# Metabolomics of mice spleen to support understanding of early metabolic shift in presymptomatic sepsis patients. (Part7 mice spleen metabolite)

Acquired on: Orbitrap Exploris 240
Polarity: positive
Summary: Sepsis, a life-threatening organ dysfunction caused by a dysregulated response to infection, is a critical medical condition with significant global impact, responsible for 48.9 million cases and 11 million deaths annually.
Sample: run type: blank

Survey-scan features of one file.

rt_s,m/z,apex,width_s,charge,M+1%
459,505.317,9.1e5,3,-,-
459,527.330,8.3e5,3,-,-
459,284.295,5.5e5,44,-,-
459,246.243,6.0e6,3,-,-
459,381.254,1.1e6,3,-,-
459,549.343,6.4e5,3,-,-
460,87.044,2.2e6,3,-,-
460,205.143,1.2e6,3,-,-
460,87.080,1.1e7,4,-,-
460,332.161,2.5e6,3,1,19
460,257.222,1.3e6,3,-,-
460,337.116,8.0e5,3,-,-
460,315.134,6.9e5,3,-,-
460,186.149,6.1e5,4,-,-
460,241.141,6.0e5,3,-,-
460,187.133,4.5e5,3,-,-
461,163.075,8.4e5,3,-,-
461,144.138,5.5e5,3,-,-
463,87.080,1.5e7,3,-,-
463,259.238,1.8e6,3,-,-
464,226.180,1.3e7,3,1,14
464,244.191,5.0e6,3,1,14
464,266.173,2.8e6,3,-,-
464,267.195,4.8e5,3,-,-
464,299.062,1.3e6,3,-,-
464,378.212,1.3e6,3,-,-
464,495.224,1.1e6,3,-,-
464,339.054,5.2e5,3,-,-
465,199.180,4.5e5,3,-,-
466,228.196,7.4e7,3,1,14
466,250.178,2.3e7,3,1,12
466,282.204,2.0e7,3,1,15
466,193.159,6.0e6,3,1,12
466,211.169,6.0e6,3,1,14
466,175.148,3.7e6,3,1,12
466,229.180,2.5e6,3,1,13
466,266.152,2.1e6,4,1,14
466,243.195,1.4e6,3,-,-
466,298.178,1.3e6,3,-,-
466,242.212,1.1e6,3,-,-
